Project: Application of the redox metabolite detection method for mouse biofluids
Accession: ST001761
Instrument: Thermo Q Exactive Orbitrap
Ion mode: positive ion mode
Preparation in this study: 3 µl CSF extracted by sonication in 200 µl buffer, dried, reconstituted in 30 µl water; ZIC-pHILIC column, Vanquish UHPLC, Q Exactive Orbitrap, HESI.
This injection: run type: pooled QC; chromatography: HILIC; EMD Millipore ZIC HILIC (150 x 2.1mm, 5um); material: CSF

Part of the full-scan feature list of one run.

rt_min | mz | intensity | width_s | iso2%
16.13 | 201.160 | 1.7e4 | 18 | -
16.15 | 183.168 | 2.0e4 | 50 | -
16.15 | 141.066 | 1.9e4 | 36 | -
16.15 | 184.133 | 1.7e4 | 20 | -
16.18 | 217.107 | 2.3e4 | 69 | -
16.18 | 288.195 | 1.9e4 | 26 | -
16.18 | 133.101 | 1.7e4 | 30 | -
16.20 | 170.165 | 2.0e4 | 17 | -
16.23 | 240.096 | 2.4e4 | 86 | -
16.23 | 314.146 | 1.8e4 | 18 | -
16.25 | 150.091 | 1.9e4 | 32 | -
16.25 | 227.200 | 1.8e4 | 15 | -
16.25 | 686.199 | 1.7e4 | 42 | -
16.25 | 614.481 | 1.7e4 | 21 | -
16.25 | 247.226 | 1.6e4 | 60 | -
16.28 | 218.936 | 1.7e4 | 12 | -
16.28 | 166.046 | 1.7e4 | 38 | -
16.30 | 226.097 | 2.8e4 | 210 | -
16.30 | 118.068 | 2.8e4 | 199 | -
16.30 | 125.038 | 2.4e4 | 30 | -
16.30 | 570.456 | 2.1e4 | 15 | -
16.30 | 126.066 | 2.1e4 | 18 | -
16.33 | 418.893 | 2.3e4 | 74 | -
16.33 | 190.050 | 2.2e4 | 60 | -
16.33 | 156.077 | 1.9e4 | 21 | -
16.33 | 179.128 | 1.7e4 | 8 | -
16.35 | 476.197 | 2.3e4 | 47 | -
16.35 | 405.299 | 1.9e4 | 9 | -
16.38 | 457.157 | 2.5e4 | 74 | -
16.38 | 200.201 | 2.0e4 | 26 | -
16.38 | 166.086 | 1.7e4 | 32 | -
16.40 | 580.322 | 3.7e4 | 173 | -
16.40 | 208.133 | 2.1e4 | 62 | -
16.40 | 117.102 | 2.0e4 | 107 | -
16.40 | 195.983 | 1.8e4 | 17 | -
16.43 | 222.112 | 2.5e4 | 139 | -
16.43 | 394.352 | 2.0e4 | 24 | -
16.43 | 460.268 | 1.8e4 | 63 | -
16.45 | 98.984 | 3.3e4 | 32 | -
16.45 | 220.133 | 2.2e4 | 161 | -
16.45 | 136.112 | 1.9e4 | 38 | -
16.45 | 159.157 | 1.8e4 | 27 | -
16.48 | 84.044 | 2.2e4 | 62 | -
16.48 | 166.064 | 2.0e4 | 14 | -
16.48 | 98.096 | 1.9e4 | 21 | -
16.48 | 124.076 | 1.7e4 | 33 | -
16.48 | 114.055 | 1.7e4 | 23 | -
16.50 | 187.133 | 2.4e4 | 205 | -
16.50 | 124.112 | 2.3e4 | 160 | -
16.50 | 159.100 | 1.9e4 | 30 | -
16.50 | 117.139 | 1.8e4 | 27 | -
16.50 | 223.980 | 1.8e4 | 20 | -
16.50 | 116.002 | 1.7e4 | 23 | -
16.50 | 96.044 | 1.6e4 | 23 | -
16.53 | 139.050 | 5.0e4 | 134 | -
16.53 | 74.098 | 3.5e4 | 17 | -
16.53 | 435.300 | 2.1e4 | 23 | -
16.53 | 154.123 | 1.9e4 | 30 | -
16.53 | 550.216 | 1.9e4 | 8 | -
16.53 | 570.456 | 1.8e4 | 23 | -
16.53 | 170.165 | 1.8e4 | 8 | -
16.53 | 223.169 | 1.7e4 | 26 | -
16.55 | 185.184 | 2.0e4 | 27 | -
16.58 | 140.118 | 2.8e4 | 30 | -
16.60 | 168.123 | 4.5e4 | 77 | -
16.60 | 174.112 | 1.8e4 | 18 | -
16.63 | 164.128 | 1.9e4 | 26 | -
16.65 | 217.107 | 2.6e4 | 94 | -
16.65 | 129.066 | 2.0e4 | 139 | -
16.65 | 151.087 | 1.7e4 | 12 | -
16.65 | 124.097 | 1.7e4 | 20 | -
16.68 | 139.018 | 1.0e5 | 6 | -
16.68 | 163.112 | 2.6e4 | 9 | -
16.68 | 457.157 | 2.3e4 | 69 | -
16.68 | 405.299 | 2.1e4 | 45 | -
16.68 | 203.143 | 2.0e4 | 33 | -
16.68 | 125.060 | 1.8e4 | 11 | -
16.68 | 140.107 | 1.7e4 | 26 | -
16.70 | 143.081 | 2.3e4 | 89 | -
16.70 | 686.199 | 2.1e4 | 30 | -
16.70 | 251.046 | 2.1e4 | 36 | -
16.70 | 195.088 | 1.7e4 | 30 | -
16.73 | 440.943 | 7.1e4 | 33 | -
16.73 | 394.352 | 2.3e4 | 11 | -
16.73 | 283.225 | 1.8e4 | 18 | -
16.73 | 468.389 | 1.7e4 | 14 | -
16.75 | 147.076 | 2.1e4 | 21 | -
16.75 | 154.050 | 2.0e4 | 41 | -
16.75 | 153.102 | 1.9e4 | 18 | -
16.75 | 175.131 | 1.6e4 | 18 | -
16.78 | 247.226 | 2.1e4 | 68 | -
16.78 | 187.096 | 1.7e4 | 59 | -
16.80 | 139.018 | 1.0e5 | 27 | -
16.80 | 170.925 | 2.1e4 | 69 | -
16.80 | 309.227 | 1.8e4 | 26 | -
16.83 | 125.038 | 2.4e4 | 8 | -
16.83 | 462.924 | 2.4e4 | 39 | -
16.85 | 199.133 | 1.6e4 | 17 | -
16.88 | 154.086 | 2.9e4 | 323 | -
16.90 | 125.037 | 2.3e4 | 8 | -
